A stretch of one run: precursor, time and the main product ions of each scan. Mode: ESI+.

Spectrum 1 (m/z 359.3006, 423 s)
(111.0825 49)
(123.0774 50)
(139.1129 68)
(176.1142 55)
(177.0873 52)
(193.1217 57)
(220.8347 45)
(225.0593 54)
(226.9513 55)
(293.2155 100)
(294.2112 54)
(297.1948 48)
(300.8208 51)
(301.1492 78)
(303.1552 52)
(320.8922 56)
(321.6589 61)
(325.2446 50)
(341.2509 60)
(355.2750 51)
(356.2770 44)
(357.2812 51)

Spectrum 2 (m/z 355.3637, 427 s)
(121.1031 100)
(134.9992 82)
(135.1149 75)
(157.1136 70)
(170.8649 78)
(179.9344 67)
(185.0738 90)
(245.1073 65)
(245.2194 63)
(275.1906 53)
(288.9283 68)
(295.2495 75)
(297.1435 45)
(313.2146 70)
(313.2990 53)
(337.3072 77)
(353.1179 78)
(353.2675 63)

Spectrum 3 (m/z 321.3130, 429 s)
(149.0883 77)
(166.1025 64)
(166.9293 73)
(171.1381 71)
(243.1674 84)
(251.0618 86)
(255.8927 70)
(260.0023 64)
(261.1811 71)
(275.8949 73)
(279.0269 80)
(280.2614 68)
(281.1682 73)
(287.2563 75)
(292.1364 71)
(301.2182 66)
(319.1367 66)
(319.1823 100)
(319.2247 80)
(319.2671 54)

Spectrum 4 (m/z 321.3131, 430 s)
(120.9913 61)
(149.0322 47)
(151.0699 44)
(200.1595 54)
(205.1190 45)
(209.1481 41)
(209.8162 45)
(220.0515 43)
(224.0810 54)
(234.8984 67)
(245.9114 45)
(249.9467 40)
(285.0984 40)
(294.9349 56)
(304.2263 71)
(312.0675 57)
(318.7745 41)
(319.1399 45)
(319.1788 100)
(319.2247 86)

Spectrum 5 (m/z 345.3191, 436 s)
(100.9986 14)
(143.1501 13)
(160.1358 13)
(162.9683 12)
(164.9735 10)
(240.2378 14)
(248.9507 14)
(267.2276 100)
(268.2304 34)
(269.2348 13)
(315.2427 11)
(316.0735 15)
(322.0872 14)
(327.2118 13)
(343.0689 13)
(343.2320 36)

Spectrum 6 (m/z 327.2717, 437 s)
(121.9871 18)
(130.0427 23)
(158.1004 19)
(158.9622 25)
(161.0916 18)
(185.1469 27)
(197.2260 29)
(221.9419 18)
(261.1714 18)
(267.2331 100)
(268.2341 45)
(268.9230 18)
(281.2582 19)
(285.2757 45)
(286.3054 19)
(287.3136 20)
(293.1507 20)
(297.9156 22)
(308.1749 21)
(309.1992 27)
(319.1338 22)

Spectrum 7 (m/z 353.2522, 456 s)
(78.9701 4)
(163.0782 6)
(171.0044 10)
(189.0167 54)
(200.8958 5)
(214.9176 4)
(217.1959 5)
(227.1215 4)
(237.8638 5)
(269.0546 6)
(271.0934 100)
(272.0963 22)
(273.0971 8)
(288.9239 4)
(295.2180 4)
(311.1592 5)
(322.0206 4)
(325.8848 5)
(331.3007 12)
(332.2663 5)
(348.8177 7)
(351.1772 5)

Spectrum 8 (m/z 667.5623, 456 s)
(157.0245 11)
(175.1102 8)
(177.1223 12)
(189.0190 19)
(239.0960 9)
(264.9677 9)
(271.0947 15)
(335.2434 9)
(337.1163 10)
(337.1896 11)
(337.2315 35)
(338.1020 8)
(339.2378 12)
(341.1891 9)
(343.2177 9)
(353.1717 100)
(354.1730 27)
(355.1793 15)
(371.1719 10)
(434.1235 9)
(566.9160 10)
(664.4345 9)

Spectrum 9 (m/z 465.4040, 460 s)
(151.0238 7)
(236.1052 7)
(241.0440 10)
(281.0502 12)
(295.0924 53)
(296.1012 50)
(296.2597 9)
(297.1089 38)
(299.0665 10)
(299.1400 7)
(323.1602 9)
(351.1544 55)
(352.1638 71)
(352.3414 8)
(353.1708 80)
(354.1714 20)
(408.2267 82)
(408.2750 7)
(409.2337 100)
(410.2385 51)
(411.2389 14)
(463.2983 15)

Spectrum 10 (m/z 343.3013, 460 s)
(113.9725 21)
(215.0426 20)
(267.1656 25)
(267.2328 16)
(273.1808 100)
(274.1841 25)
(281.2354 16)
(283.1514 23)
(285.1430 21)
(300.1596 26)
(301.1421 71)
(301.1877 18)
(302.1554 21)
(319.1486 19)
(324.1660 19)
(326.2939 16)
(341.1156 20)
(341.1597 19)
(341.2057 19)
(341.2345 26)
(341.3030 20)

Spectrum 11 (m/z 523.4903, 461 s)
(189.0173 4)
(215.1360 3)
(267.1547 3)
(273.1783 100)
(274.1849 11)
(299.1263 3)
(372.3107 3)
(385.1623 3)
(424.3120 3)
(500.3903 4)
(521.3333 4)
(521.4283 4)

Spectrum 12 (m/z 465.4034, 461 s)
(169.0317 5)
(241.0445 7)
(259.1731 5)
(293.1609 5)
(295.0912 20)
(296.1012 24)
(297.1096 28)
(298.1147 11)
(315.1240 6)
(323.1597 6)
(351.1570 24)
(351.8008 5)
(352.1654 46)
(353.1721 100)
(354.1761 22)
(408.2262 85)
(409.2337 89)
(410.2357 22)
(411.2273 6)
(431.3092 6)
(463.3009 11)
(463.3755 5)

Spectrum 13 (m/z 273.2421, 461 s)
(103.0813 6)
(112.0858 7)
(138.1380 9)
(161.1301 8)
(167.0791 9)
(171.0347 9)
(171.1102 7)
(182.0633 9)
(191.1739 6)
(201.0535 9)
(211.2052 13)
(212.2108 23)
(220.0626 8)
(229.2148 27)
(230.2191 100)
(231.2209 18)
(232.2115 7)
(233.0704 8)
(247.2280 7)
(248.2297 26)
(271.0800 8)
(271.2381 9)

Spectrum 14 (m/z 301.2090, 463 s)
(113.0653 66)
(175.0759 57)
(187.1509 72)
(195.0753 59)
(219.7868 51)
(246.0872 87)
(256.2023 79)
(258.2492 68)
(258.2831 44)
(261.1755 51)
(267.1578 50)
(276.0213 59)
(283.0438 59)
(283.1710 74)
(284.2670 63)
(285.1760 100)
(299.1025 63)
(299.1300 63)
(299.2092 54)

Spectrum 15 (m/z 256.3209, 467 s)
(53.9876 64)
(103.0527 80)
(117.9577 80)
(130.1200 75)
(132.9015 75)
(204.7633 100)
(214.9082 71)
(219.2073 82)
(224.0815 75)
(239.1538 95)
(241.1488 71)

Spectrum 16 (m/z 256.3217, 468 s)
(102.0934 69)
(103.0728 78)
(130.1211 55)
(150.1519 54)
(151.0725 65)
(153.1461 77)
(157.1212 66)
(158.9145 66)
(166.1641 63)
(180.1400 58)
(185.1307 54)
(195.1525 100)
(196.0625 57)
(197.9728 68)
(213.0656 57)
(216.9870 66)
(229.0529 65)
(233.9177 75)
(234.8895 55)
(237.1804 65)
(240.0899 75)
(254.1927 66)

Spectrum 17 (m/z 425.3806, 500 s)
(122.0015 75)
(141.0737 70)
(191.1035 79)
(201.1312 73)
(220.0893 68)
(220.9373 77)
(223.1373 75)
(242.1190 71)
(267.0917 71)
(277.0721 80)
(281.1876 82)
(287.1988 54)
(288.9193 79)
(329.2467 68)
(350.2780 68)
(359.2160 68)
(370.8638 100)
(401.2107 80)
(423.3567 88)

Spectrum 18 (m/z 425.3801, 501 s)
(165.0876 39)
(173.1447 38)
(216.0522 41)
(220.9373 78)
(226.9520 42)
(227.1259 47)
(239.0544 41)
(263.9953 47)
(280.0876 43)
(288.9161 66)
(294.2892 54)
(298.2483 52)
(303.0646 50)
(313.0453 38)
(318.3163 47)
(366.8284 39)
(384.2092 37)
(387.2730 38)
(402.2157 39)
(405.3423 42)
(423.2319 59)
(423.3063 100)

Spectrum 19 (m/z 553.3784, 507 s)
(114.0602 36)
(215.0263 29)
(226.9424 30)
(226.9632 29)
(242.9272 32)
(281.0968 30)
(287.1472 37)
(293.2074 27)
(301.1337 27)
(331.2636 29)
(333.1494 26)
(352.0670 36)
(367.2506 33)
(379.2439 30)
(402.8774 34)
(414.9802 30)
(419.1807 49)
(420.2010 32)
(472.9957 37)
(551.2355 61)
(551.2866 30)
(551.3516 100)

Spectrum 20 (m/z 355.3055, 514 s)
(113.0765 34)
(123.1204 42)
(180.1469 43)
(209.1645 40)
(212.8554 40)
(220.9312 41)
(275.1541 34)
(284.0773 36)
(313.2906 65)
(314.2923 38)
(315.2878 40)
(318.6816 54)
(325.2186 43)
(328.2685 52)
(335.2996 37)
(353.1506 38)
(353.1883 39)
(353.2706 100)

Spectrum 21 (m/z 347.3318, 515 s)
(129.9848 57)
(133.0677 73)
(149.1236 50)
(281.9016 53)
(308.8695 62)
(345.0686 49)
(345.2413 100)

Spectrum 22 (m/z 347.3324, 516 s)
(131.0896 43)
(182.8973 30)
(221.1559 30)
(239.2417 46)
(256.9398 43)
(267.2051 33)
(296.0526 40)
(303.2026 34)
(306.2801 43)
(331.2638 45)
(345.1148 38)
(345.1432 41)
(345.2349 100)

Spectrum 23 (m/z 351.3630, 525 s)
(123.1187 13)
(151.0890 11)
(157.0034 10)
(167.1680 12)
(169.1392 11)
(183.2104 12)
(199.1686 11)
(214.1821 12)
(237.2189 13)
(241.2212 10)
(241.2505 15)
(242.2157 11)
(268.8579 12)
(293.2942 11)
(301.1632 11)
(311.2983 25)
(329.0057 12)
(333.2794 30)
(334.2888 15)
(349.1844 100)
(349.2356 15)
(349.2631 11)

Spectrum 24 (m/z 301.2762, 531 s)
(117.0940 36)
(123.1165 29)
(137.1316 34)
(160.1379 44)
(165.0139 43)
(173.1505 34)
(176.1719 34)
(202.1150 41)
(220.2051 37)
(221.2234 27)
(222.2293 35)
(225.2174 30)
(239.2371 38)
(243.0246 38)
(248.1884 36)
(257.1579 30)
(257.2449 70)
(258.2490 100)
(259.2528 34)
(260.2045 48)
(275.2542 32)
(276.2579 89)

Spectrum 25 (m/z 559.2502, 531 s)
(225.0688 3)
(301.2105 100)
(302.2163 13)
(317.1007 3)
(317.1680 3)

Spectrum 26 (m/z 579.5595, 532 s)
(123.0877 4)
(194.1222 4)
(201.0612 4)
(233.1270 4)
(239.2396 5)
(279.2165 4)
(283.1803 4)
(301.2112 100)
(301.2617 3)
(302.2136 21)
(303.1381 3)
(303.2159 4)
(322.2019 3)
(328.2193 3)
(340.3441 5)
(342.2629 4)
(407.2042 3)
(407.2363 3)
(439.2081 3)
(445.2922 3)
(501.3840 3)
(579.5663 4)

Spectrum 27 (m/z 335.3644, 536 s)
(98.1035 59)
(109.0614 46)
(135.0658 46)
(223.1975 65)
(257.0560 55)
(257.1422 51)
(257.2541 62)
(265.9638 50)
(285.2437 55)
(288.8304 56)
(292.2560 54)
(293.2160 68)
(295.1924 54)
(305.2727 49)
(313.2048 47)
(317.1187 64)
(317.3242 63)
(320.8893 49)
(333.1542 100)
(333.2000 50)
(333.2397 71)
(333.2782 56)

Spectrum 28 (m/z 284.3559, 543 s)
(114.0970 55)
(117.0682 69)
(121.0411 68)
(137.1293 58)
(146.0903 52)
(168.1779 51)
(171.1299 63)
(184.0975 55)
(185.9922 61)
(187.1691 63)
(196.1625 66)
(202.9503 73)
(208.2139 63)
(210.2487 58)
(243.8846 52)
(247.2434 100)
(249.7457 66)
(250.1137 73)
(265.0963 73)
(267.1218 65)
(282.2745 44)
(282.3105 63)

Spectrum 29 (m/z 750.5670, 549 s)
(191.1405 7)
(208.9935 7)
(226.9516 7)
(229.0778 7)
(246.1748 8)
(273.1894 9)
(319.1853 8)
(342.1393 7)
(487.3533 8)
(533.3575 7)
(590.3995 8)
(683.4177 7)
(693.3391 11)
(696.3494 8)
(709.3809 100)
(709.5562 8)
(710.3824 51)
(711.3790 57)
(711.4583 8)
(712.3864 25)
(713.3768 7)
(729.7969 7)

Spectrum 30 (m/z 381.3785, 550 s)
(110.1055 64)
(142.8838 64)
(156.0906 70)
(158.9650 64)
(168.1169 75)
(191.1298 66)
(191.1793 66)
(199.1427 84)
(218.1619 70)
(240.2700 71)
(279.1748 82)
(279.2280 73)
(299.9093 100)
(303.2610 80)
(305.2785 71)
(321.1296 64)
(323.2439 68)
(333.8724 71)
(335.2518 66)
(338.3333 93)
(339.1389 70)
(379.1885 91)

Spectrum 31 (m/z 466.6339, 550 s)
(113.0945 41)
(133.1011 47)
(147.1102 41)
(279.2180 43)
(391.2017 51)
(395.1629 38)
(398.2740 41)
(459.0538 43)
(463.2327 42)
(463.2748 47)
(463.3057 100)
(463.7869 55)
(464.3111 51)
(464.3683 48)
(464.5289 45)

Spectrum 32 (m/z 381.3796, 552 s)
(107.9673 31)
(109.1011 100)
(110.1003 32)
(144.9961 42)
(158.9696 33)
(188.1017 34)
(193.0791 31)
(225.1165 37)
(232.2202 31)
(239.1849 31)
(239.2311 31)
(241.1924 34)
(244.9055 30)
(292.8862 31)
(301.1357 44)
(306.2761 37)
(336.9837 39)
(337.1736 31)
(339.1568 32)
(343.1222 33)
(365.2392 31)
(379.1875 50)

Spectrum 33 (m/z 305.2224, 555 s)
(137.1390 84)
(158.9495 68)
(162.9099 59)
(174.0081 59)
(178.9989 58)
(204.1204 48)
(244.1525 53)
(259.2464 44)
(270.1227 44)
(270.8918 75)
(303.1074 32)
(303.1466 100)
(303.1979 46)

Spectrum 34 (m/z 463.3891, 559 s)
(158.9595 57)
(185.0955 58)
(189.0798 64)
(204.1800 55)
(204.9968 64)
(225.0387 72)
(242.2781 58)
(264.9252 54)
(285.1902 51)
(327.9174 51)
(345.1743 64)
(365.8095 67)
(385.2218 52)
(394.2524 70)
(416.2042 68)
(417.2684 54)
(436.6941 52)
(446.3604 54)
(458.3407 52)
(461.1599 35)
(461.2035 51)
(461.2804 100)

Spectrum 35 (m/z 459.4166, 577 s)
(145.0983 47)
(155.0668 47)
(161.1286 48)
(166.0504 45)
(193.0867 42)
(252.9446 51)
(275.1226 57)
(315.1875 50)
(444.2954 50)
(451.2383 49)
(456.2057 50)
(456.2760 43)
(457.2437 58)
(457.2885 100)
(457.3754 34)

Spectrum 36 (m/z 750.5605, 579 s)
(107.0812 4)
(226.9484 7)
(265.9688 5)
(272.1504 5)
(315.1768 3)
(316.8782 4)
(331.2552 4)
(340.1505 4)
(351.0736 3)
(438.9098 4)
(481.3672 3)
(653.3243 4)
(693.3380 5)
(693.7877 5)
(694.3493 4)
(705.0172 3)
(709.0593 4)
(709.3792 100)
(710.3824 57)
(711.3788 44)
(712.3771 23)
(713.3782 5)

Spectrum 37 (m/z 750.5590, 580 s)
(226.9510 5)
(289.0305 3)
(351.0777 3)
(654.3222 4)
(693.3463 5)
(694.3521 5)
(709.3806 100)
(709.6323 4)
(709.8549 3)
(710.3835 40)
(711.3805 77)
(712.3840 28)
(713.3873 5)
(714.3789 3)

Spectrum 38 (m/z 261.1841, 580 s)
(129.0520 72)
(152.0833 68)
(179.0835 79)
(204.8711 98)
(259.0873 100)
(259.1181 83)

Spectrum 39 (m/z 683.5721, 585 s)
(45.0454 46)
(165.0114 48)
(171.1220 52)
(203.1094 62)
(216.0970 44)
(226.9561 100)
(256.1800 57)
(278.9117 49)
(299.9398 49)
(341.2383 48)
(347.1224 49)
(347.2929 52)
(377.1736 63)
(445.3705 47)
(460.8208 46)
(482.8229 52)
(501.2136 47)
(613.3434 86)
(615.3556 49)
(617.5392 47)
(677.3832 48)
(681.4265 49)

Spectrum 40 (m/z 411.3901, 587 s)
(99.0452 44)
(174.1415 50)
(187.1446 63)
(189.0904 52)
(210.1134 41)
(245.0673 52)
(268.3238 69)
(303.1877 46)
(325.9320 48)
(341.2363 34)
(343.2480 56)
(345.2008 52)
(366.2977 42)
(367.2274 58)
(378.1905 44)
(408.1946 59)
(408.3796 63)
(409.1815 53)
(409.2165 100)
(409.2995 43)
(409.3564 52)

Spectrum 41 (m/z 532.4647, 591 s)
(144.0766 68)
(169.9160 70)
(174.1017 95)
(177.1156 90)
(200.9481 68)
(221.1330 63)
(226.9479 67)
(253.2863 67)
(279.1237 67)
(307.9382 77)
(317.2110 68)
(327.1178 70)
(336.2532 100)
(365.0907 68)
(406.2544 65)
(467.8125 78)
(521.3632 80)
(522.3950 75)
(529.4084 83)
(530.3195 85)
(530.3818 88)
(530.5215 83)

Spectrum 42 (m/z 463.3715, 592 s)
(109.0648 69)
(133.0837 80)
(158.9612 78)
(167.1083 66)
(168.0666 59)
(233.0571 91)
(242.2095 78)
(242.2776 62)
(247.1961 69)
(267.9843 72)
(276.1630 91)
(320.9679 70)
(341.2431 69)
(351.8530 61)
(361.2041 62)
(394.2250 100)
(395.2252 69)
(402.3416 75)
(420.7905 84)
(423.3141 89)
(440.3279 77)
(461.3537 64)

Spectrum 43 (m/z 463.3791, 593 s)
(127.0391 100)
(131.9021 70)
(184.9813 71)
(188.0683 70)
(199.0293 84)
(230.0327 68)
(248.1355 70)
(286.1622 86)
(308.0503 79)
(311.1277 79)
(330.9875 70)
(350.8688 70)
(352.1670 73)
(391.1657 71)
(393.2108 70)
(397.2418 86)
(430.2574 95)
(443.3566 70)
(452.2832 73)
(460.1712 100)
(460.3442 91)
(460.7604 80)

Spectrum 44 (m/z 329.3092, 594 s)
(109.1003 56)
(159.1371 56)
(216.8638 60)
(259.0797 43)
(267.2687 30)
(268.2727 52)
(269.2632 43)
(285.2773 38)
(286.2836 82)
(286.9101 48)
(287.2843 51)
(289.1117 60)
(300.8949 58)
(304.3130 53)
(311.2893 41)
(316.1528 49)
(317.2435 43)
(327.2274 49)
(327.3776 100)

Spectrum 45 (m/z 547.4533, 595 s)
(111.0396 48)
(149.0534 43)
(157.1254 49)
(161.0934 60)
(166.0942 53)
(166.1326 45)
(203.1319 42)
(207.1731 50)
(216.1436 44)
(273.1495 55)
(301.1400 44)
(334.2864 45)
(338.1392 52)
(348.9670 53)
(425.2124 58)
(481.2665 58)
(492.5642 45)
(513.4211 100)
(513.4673 44)
(514.4360 65)
(545.3665 81)
(547.4603 65)

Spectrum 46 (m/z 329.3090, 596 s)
(138.1446 25)
(217.8763 19)
(239.1604 22)
(249.0364 24)
(250.2666 31)
(266.2779 20)
(268.2672 19)
(285.2764 36)
(285.8970 24)
(286.0484 20)
(286.2798 100)
(287.1667 22)
(287.2949 21)
(289.0446 19)
(289.1611 33)
(290.1518 22)
(294.2845 23)
(303.2843 27)
(304.2492 21)
(304.2854 28)
(326.3205 23)
(327.1860 20)

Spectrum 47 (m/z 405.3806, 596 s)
(179.0679 32)
(183.1191 29)
(189.1591 32)
(227.0642 28)
(255.2257 47)
(277.2065 28)
(323.2255 35)
(329.2422 100)
(345.2798 81)
(358.3220 34)
(370.3153 26)
(391.2768 29)
(391.3082 31)
(402.3622 32)
(403.1701 33)
(403.2435 22)
(403.3613 32)

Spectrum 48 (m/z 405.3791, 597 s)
(157.0808 20)
(160.9700 20)
(165.1599 26)
(185.1415 25)
(307.1613 24)
(317.2796 27)
(324.2249 21)
(329.2445 45)
(335.1718 23)
(336.9591 31)
(342.2430 25)
(345.2741 100)
(345.3346 26)
(363.2126 20)
(363.7475 26)
(371.3194 22)
(385.3407 22)
(401.3062 21)
(402.2554 20)
(402.2993 25)
(403.1320 22)
(403.1927 36)

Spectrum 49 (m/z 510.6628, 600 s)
(178.1130 30)
(227.9522 40)
(240.2598 34)
(243.1212 37)
(254.2503 33)
(258.2796 32)
(283.3138 35)
(381.8131 30)
(411.2151 36)
(438.2185 33)
(441.3439 33)
(442.8835 33)
(469.3424 35)
(485.4099 35)
(493.5570 40)
(507.1957 38)
(507.3230 100)
(507.8028 94)
(507.9757 29)
(508.1686 29)
(508.3334 30)
(508.5513 46)

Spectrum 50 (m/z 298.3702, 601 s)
(95.0856 85)
(142.1655 57)
(174.0182 62)
(177.1161 54)
(184.1706 71)
(184.8882 100)
(209.0132 63)
(216.9110 89)
(221.1159 54)
(245.0800 69)
(252.8660 68)
(275.2664 80)
(282.2849 57)
(283.1714 55)

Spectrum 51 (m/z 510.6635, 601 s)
(166.0918 33)
(172.0343 34)
(182.8875 31)
(248.1233 51)
(254.1332 45)
(254.2791 32)
(255.2891 40)
(259.2722 39)
(282.3082 33)
(284.2909 38)
(284.3278 37)
(291.2305 40)
(308.8947 77)
(325.1747 36)
(398.8898 40)
(433.0030 43)
(441.3026 47)
(493.5569 32)
(507.3282 100)
(507.7992 38)
(508.2983 61)
(508.3297 85)

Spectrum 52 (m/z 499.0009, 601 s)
(90.9787 9)
(158.9631 10)
(207.0981 8)
(210.1164 9)
(213.8943 8)
(226.9517 100)
(227.9622 9)
(252.8723 8)
(294.9470 11)
(311.1703 10)
(329.2419 8)
(362.9304 13)
(397.1472 9)
(420.2301 9)
(428.2752 8)
(430.9190 10)
(433.1935 8)
(466.3355 9)
(481.3377 8)
(495.8425 8)
(497.2565 9)
(497.3903 14)

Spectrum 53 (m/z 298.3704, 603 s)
(157.0503 58)
(160.9694 56)
(179.1232 40)
(184.8855 100)
(203.1457 53)
(205.1272 43)
(211.0138 53)
(221.9890 55)
(223.1645 47)
(226.9585 52)
(232.9720 39)
(252.8747 43)
(257.2505 53)
(258.2888 39)
(261.0076 49)
(275.1917 63)
(281.2367 39)
(283.1706 51)
(289.1721 45)
(296.1741 40)
(296.2974 48)

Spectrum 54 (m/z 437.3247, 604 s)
(129.9869 46)
(133.9849 44)
(135.1136 40)
(163.1400 44)
(167.2162 42)
(173.0216 39)
(185.8859 35)
(189.1555 34)
(227.1952 47)
(243.9403 34)
(298.1633 36)
(320.8570 100)
(327.2723 44)
(351.2260 38)
(354.1893 44)
(356.7177 47)
(371.1566 40)
(392.9575 38)
(397.2964 36)
(435.2423 55)
(435.3136 66)
(437.3238 34)

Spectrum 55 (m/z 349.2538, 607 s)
(145.9625 82)
(151.0886 73)
(158.9638 88)
(168.1441 90)
(182.1264 100)
(187.0845 100)
(216.9310 92)
(281.8992 94)
(284.8106 76)
(331.1829 90)
(347.1181 94)
(347.1708 92)
(347.2441 78)

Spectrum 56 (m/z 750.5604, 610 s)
(653.3258 3)
(693.3477 4)
(709.3799 100)
(710.3838 42)
(711.3805 61)
(712.3844 22)
(713.3844 4)

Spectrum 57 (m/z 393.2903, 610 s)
(149.0264 70)
(177.0573 100)
(307.9836 73)
(312.2514 53)
(326.1469 55)
(333.1663 55)
(335.1595 65)
(350.2797 53)
(391.2800 45)

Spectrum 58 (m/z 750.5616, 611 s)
(693.3486 6)
(709.3803 100)
(710.3826 48)
(711.3813 53)
(712.3805 19)
(713.3880 4)

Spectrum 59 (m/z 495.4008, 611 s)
(90.9840 23)
(158.9660 31)
(161.0499 21)
(173.0790 30)
(203.1226 20)
(210.9700 23)
(226.9525 100)
(226.9947 23)
(275.1153 25)
(301.1354 21)
(308.1681 20)
(362.9231 35)
(412.1907 22)
(414.8652 21)
(416.2849 24)
(417.3330 27)
(427.2896 23)
(455.3167 22)
(465.2330 24)
(471.7945 32)
(493.3135 32)
(493.5456 47)

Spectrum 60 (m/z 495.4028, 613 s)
(139.0740 17)
(156.9827 19)
(157.0500 16)
(158.9644 38)
(160.1195 23)
(169.0480 17)
(179.8880 22)
(190.8752 24)
(226.9526 100)
(289.7811 17)
(294.9251 16)
(362.9303 36)
(413.2608 37)
(414.2719 34)
(427.3103 21)
(430.9149 18)
(455.3805 21)
(463.2697 21)
(492.5626 17)
(493.2204 34)
(493.3084 32)
(493.5515 23)

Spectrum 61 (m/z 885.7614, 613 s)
(226.9496 4)
(301.1422 3)
(362.9248 4)
(413.2654 42)
(414.2733 10)
(415.2751 3)
(430.9144 3)
(495.3003 100)
(496.3025 35)
(497.3070 8)
(498.9022 5)

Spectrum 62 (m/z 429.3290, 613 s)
(90.9745 8)
(158.9710 19)
(173.1288 8)
(192.1859 6)
(199.1270 6)
(200.9591 11)
(204.9901 8)
(226.9510 100)
(227.0151 11)
(255.1799 7)
(294.9426 5)
(312.2932 7)
(326.1787 7)
(370.9839 10)
(381.3027 9)
(397.2247 9)
(411.2904 7)
(415.2586 12)
(429.3233 6)

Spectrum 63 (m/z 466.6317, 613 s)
(129.9800 57)
(143.1035 57)
(226.9462 62)
(242.2803 72)
(265.9667 64)
(284.7964 69)
(303.1099 67)
(327.8375 100)
(377.3073 57)
(393.4110 74)
(399.1703 79)
(417.4348 87)
(423.2684 72)
(425.2890 64)
(463.2793 66)
(463.3981 64)
(463.7859 74)
(464.2999 69)
(464.3452 74)
(464.4224 57)
(464.7741 66)

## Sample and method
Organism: Cyanobacteria
MS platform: maXis
Preparation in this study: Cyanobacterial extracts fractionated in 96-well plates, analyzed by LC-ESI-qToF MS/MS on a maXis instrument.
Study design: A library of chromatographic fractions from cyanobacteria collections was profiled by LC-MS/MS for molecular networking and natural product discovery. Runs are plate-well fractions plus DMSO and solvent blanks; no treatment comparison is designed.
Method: LC-ESI-qToF MS/MS, maXis
Data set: Cyanobacteria
MassIVE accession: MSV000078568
